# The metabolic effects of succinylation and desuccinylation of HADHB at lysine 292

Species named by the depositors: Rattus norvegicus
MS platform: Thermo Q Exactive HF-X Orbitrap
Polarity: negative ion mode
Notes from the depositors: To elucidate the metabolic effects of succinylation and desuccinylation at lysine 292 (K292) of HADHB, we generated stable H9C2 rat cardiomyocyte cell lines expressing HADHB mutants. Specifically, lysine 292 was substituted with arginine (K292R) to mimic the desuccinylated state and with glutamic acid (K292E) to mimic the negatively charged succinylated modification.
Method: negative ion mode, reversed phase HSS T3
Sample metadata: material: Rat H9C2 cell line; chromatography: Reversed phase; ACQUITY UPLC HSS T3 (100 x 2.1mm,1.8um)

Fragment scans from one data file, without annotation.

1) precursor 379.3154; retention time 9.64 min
59.013 / 21; 78.958 / 42; 96.969 / 10; 116.927 / 8; 134.046 / 6; 158.938 / 6; 202.964 / 7; 203.974 / 8; 230.857 / 5; 268.828 / 5; 281.850 / 7; 301.022 / 6; 336.790 / 6; 379.317 / 100

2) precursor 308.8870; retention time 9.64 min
59.013 / 15; 78.958 / 57; 87.007 / 100; 88.011 / 4; 98.060 / 18; 134.046 / 15; 134.894 / 5; 170.045 / 12; 188.863 / 4; 211.001 / 4; 230.856 / 32; 247.858 / 4; 248.866 / 17; 267.842 / 5

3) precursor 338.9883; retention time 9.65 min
59.013 / 15; 78.958 / 76; 96.968 / 100; 116.927 / 3; 128.035 / 3; 134.046 / 5; 138.979 / 5; 158.925 / 10; 176.935 / 7; 188.950 / 4; 230.856 / 10; 241.011 / 17; 248.866 / 7; 256.238 / 4

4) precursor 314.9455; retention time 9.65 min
59.013 / 100; 78.958 / 27; 91.021 / 4; 96.968 / 17; 134.046 / 3; 173.937 / 3; 188.985 / 11; 198.916 / 4; 232.976 / 16; 255.231 / 11

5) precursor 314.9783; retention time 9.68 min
59.013 / 100; 78.958 / 22; 96.968 / 16; 188.985 / 12; 198.916 / 4; 232.976 / 15; 255.232 / 14

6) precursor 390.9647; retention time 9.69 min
59.013 / 100; 78.958 / 38; 87.007 / 21; 92.927 / 4; 96.968 / 10; 128.033 / 4; 142.944 / 4; 174.933 / 8; 174.990 / 31; 210.910 / 4; 217.004 / 52; 301.022 / 4; 330.781 / 4; 347.002 / 4

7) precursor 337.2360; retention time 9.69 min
59.013 / 63; 78.958 / 64; 96.959 / 8; 96.968 / 28; 134.046 / 11; 194.938 / 17; 198.919 / 7; 220.899 / 9; 230.853 / 9; 238.909 / 9; 255.232 / 100; 256.238 / 7; 301.033 / 11; 318.831 / 7

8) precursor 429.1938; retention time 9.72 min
59.013 / 91; 65.079 / 8; 66.060 / 7; 78.958 / 58; 96.968 / 14; 134.046 / 11; 158.923 / 11; 255.233 / 100; 301.027 / 9; 328.794 / 10; 338.088 / 11; 344.820 / 10; 385.207 / 10; 429.197 / 12

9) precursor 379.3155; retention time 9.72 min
59.013 / 18; 78.958 / 35; 96.968 / 11; 102.932 / 5; 134.046 / 5; 158.938 / 5; 162.951 / 5; 185.960 / 6; 202.964 / 9; 210.914 / 5; 276.818 / 5; 282.038 / 5; 300.994 / 6; 379.317 / 100

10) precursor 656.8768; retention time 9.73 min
67.880 / 21; 71.097 / 18; 219.001 / 24; 292.812 / 43; 296.345 / 24; 309.811 / 29; 324.799 / 100; 430.124 / 22; 558.894 / 30

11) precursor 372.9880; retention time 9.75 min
59.013 / 100; 78.958 / 89; 91.021 / 15; 96.968 / 23; 111.127 / 8; 116.927 / 21; 134.046 / 25; 142.942 / 10; 174.933 / 12; 199.169 / 10; 217.989 / 11; 224.027 / 8; 286.895 / 9; 301.011 / 12

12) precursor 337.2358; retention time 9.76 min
59.013 / 61; 78.958 / 68; 79.876 / 6; 88.937 / 6; 96.959 / 13; 96.968 / 28; 103.919 / 6; 111.019 / 6; 194.935 / 11; 198.916 / 6; 238.909 / 13; 248.871 / 7; 255.231 / 100; 301.022 / 18

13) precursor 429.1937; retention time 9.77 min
59.013 / 83; 78.958 / 49; 96.968 / 11; 134.046 / 14; 255.232 / 100; 255.263 / 10; 301.027 / 13; 371.894 / 8

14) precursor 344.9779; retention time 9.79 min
59.013 / 25; 78.958 / 100; 96.968 / 24; 111.019 / 5; 134.046 / 17; 171.102 / 19; 171.139 / 19; 202.964 / 5; 230.857 / 6; 238.869 / 10; 280.983 / 8; 282.863 / 7; 301.016 / 6; 302.841 / 8

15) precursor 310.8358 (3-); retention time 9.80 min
78.953 / 11; 78.958 / 73; 87.007 / 23; 134.046 / 17; 190.860 / 11; 196.896 / 18; 229.216 / 11; 232.854 / 13; 248.963 / 15; 250.868 / 36; 251.820 / 56; 268.822 / 100; 292.952 / 17; 293.210 / 15

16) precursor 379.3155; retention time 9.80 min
59.013 / 15; 78.958 / 43; 96.968 / 9; 134.046 / 9; 158.938 / 7; 210.173 / 5; 218.988 / 6; 379.318 / 100

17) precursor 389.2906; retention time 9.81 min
59.013 / 100; 78.958 / 65; 87.007 / 10; 96.969 / 20; 134.046 / 10; 148.121 / 5; 217.004 / 7; 240.867 / 5; 317.654 / 5; 327.715 / 5

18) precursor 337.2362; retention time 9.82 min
59.013 / 77; 78.958 / 78; 96.959 / 9; 96.968 / 25; 134.046 / 13; 194.938 / 9; 230.857 / 8; 238.913 / 16; 248.866 / 12; 255.231 / 100; 256.238 / 12; 300.820 / 10; 300.859 / 10; 301.016 / 11

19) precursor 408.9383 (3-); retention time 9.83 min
134.046 / 41; 158.925 / 53; 188.983 / 41; 191.738 / 16; 232.975 / 100; 272.958 / 40; 300.994 / 15; 301.027 / 21

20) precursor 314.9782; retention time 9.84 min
59.013 / 100; 78.958 / 32; 91.021 / 7; 96.959 / 4; 96.968 / 21; 131.925 / 3; 173.937 / 4; 188.985 / 10; 198.916 / 6; 216.922 / 3; 232.975 / 13; 255.231 / 13; 278.872 / 4; 301.011 / 5

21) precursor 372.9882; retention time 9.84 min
59.013 / 100; 78.958 / 92; 89.042 / 8; 91.021 / 19; 96.968 / 22; 99.925 / 8; 116.927 / 8; 134.046 / 16; 142.942 / 10; 149.009 / 8; 170.904 / 8; 203.815 / 8; 286.895 / 10; 357.012 / 11

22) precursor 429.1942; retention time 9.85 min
59.013 / 91; 78.958 / 64; 94.924 / 11; 96.968 / 19; 118.840 / 9; 134.046 / 14; 208.825 / 10; 217.231 / 17; 255.232 / 100; 256.238 / 12; 301.011 / 14; 310.826 / 12; 347.830 / 12; 385.199 / 14

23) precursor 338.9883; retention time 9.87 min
59.013 / 9; 78.958 / 65; 96.968 / 100; 138.979 / 4; 150.979 / 4; 158.925 / 9; 176.935 / 7; 230.857 / 7; 241.011 / 19; 248.862 / 5; 256.238 / 4; 301.005 / 4

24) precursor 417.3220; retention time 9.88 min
59.013 / 100; 78.958 / 39; 84.990 / 11; 96.968 / 12; 134.046 / 11; 139.851 / 8; 158.923 / 9; 162.837 / 8; 255.232 / 11; 301.027 / 9; 381.692 / 9

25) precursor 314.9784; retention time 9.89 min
59.013 / 100; 78.958 / 41; 91.021 / 7; 96.959 / 5; 96.968 / 21; 188.986 / 13; 198.916 / 4; 223.026 / 3; 232.975 / 14; 255.233 / 22; 278.872 / 5

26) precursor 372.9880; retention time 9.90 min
54.019 / 7; 59.013 / 100; 71.068 / 9; 78.958 / 75; 82.015 / 7; 91.021 / 21; 96.969 / 19; 115.920 / 10; 116.927 / 16; 134.046 / 13; 239.811 / 8; 290.284 / 8; 301.016 / 19; 357.012 / 13

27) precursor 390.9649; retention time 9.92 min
59.013 / 100; 78.958 / 34; 87.007 / 23; 96.968 / 8; 134.047 / 5; 142.944 / 7; 174.933 / 16; 174.990 / 23; 216.812 / 7; 217.001 / 38; 238.268 / 6; 294.861 / 5; 301.022 / 15; 330.781 / 5

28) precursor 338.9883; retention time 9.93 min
59.013 / 9; 78.958 / 61; 96.968 / 100; 138.979 / 4; 158.925 / 12; 176.935 / 7; 230.853 / 6; 241.011 / 17; 248.866 / 3; 256.238 / 5

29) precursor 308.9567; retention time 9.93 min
59.013 / 9; 78.958 / 33; 87.007 / 100; 88.011 / 4; 96.968 / 3; 98.060 / 17; 134.046 / 8; 170.046 / 11; 210.999 / 5; 230.856 / 12; 248.864 / 6

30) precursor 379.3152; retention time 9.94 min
59.013 / 20; 78.958 / 38; 96.968 / 12; 112.871 / 5; 116.927 / 6; 129.104 / 5; 134.047 / 7; 202.964 / 6; 281.845 / 6; 301.011 / 7; 379.317 / 100

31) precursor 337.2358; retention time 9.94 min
59.013 / 70; 65.062 / 6; 71.092 / 6; 78.958 / 71; 96.959 / 9; 96.968 / 21; 134.046 / 16; 171.069 / 7; 194.938 / 14; 218.995 / 8; 220.899 / 13; 255.232 / 100; 280.857 / 9; 300.865 / 7

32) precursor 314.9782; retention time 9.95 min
59.013 / 100; 78.958 / 43; 91.021 / 7; 96.959 / 6; 96.968 / 21; 134.046 / 5; 173.937 / 3; 188.986 / 8; 198.916 / 5; 216.929 / 4; 232.975 / 12; 255.233 / 15; 255.820 / 3; 278.872 / 4

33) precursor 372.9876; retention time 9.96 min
53.910 / 8; 59.013 / 100; 78.958 / 100; 91.021 / 26; 96.968 / 20; 116.928 / 10; 134.046 / 18; 174.933 / 12; 223.026 / 12; 277.810 / 10; 301.011 / 16; 343.285 / 10; 358.997 / 13

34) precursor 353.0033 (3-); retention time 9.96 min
78.958 / 100; 80.964 / 11; 96.968 / 36; 128.035 / 8; 134.046 / 10; 143.045 / 13; 223.001 / 8; 225.016 / 10; 241.012 / 10; 255.027 / 11; 259.025 / 7; 310.920 / 6; 334.993 / 7; 353.005 / 18

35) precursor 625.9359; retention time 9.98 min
78.958 / 33; 135.127 / 24; 218.169 / 42; 278.872 / 44; 280.862 / 55; 301.016 / 47; 344.127 / 23; 385.776 / 27; 529.942 / 100

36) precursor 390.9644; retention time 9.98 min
59.013 / 100; 78.958 / 44; 87.007 / 24; 96.968 / 7; 115.920 / 8; 134.046 / 10; 142.942 / 8; 174.991 / 24; 210.910 / 8; 217.003 / 53; 221.957 / 6; 301.027 / 7; 344.792 / 7

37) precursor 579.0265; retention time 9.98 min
78.958 / 100; 105.058 / 11; 111.019 / 28; 127.878 / 11; 147.022 / 12; 158.925 / 54; 208.763 / 12; 272.958 / 14; 292.812 / 11; 402.998 / 23; 495.967 / 12

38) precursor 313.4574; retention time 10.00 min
59.013 / 36; 74.989 / 7; 78.958 / 100; 89.023 / 4; 91.021 / 44; 96.968 / 35; 116.927 / 7; 134.046 / 12; 228.892 / 6; 234.850 / 5; 252.850 / 6; 253.820 / 9; 280.857 / 12; 301.033 / 7
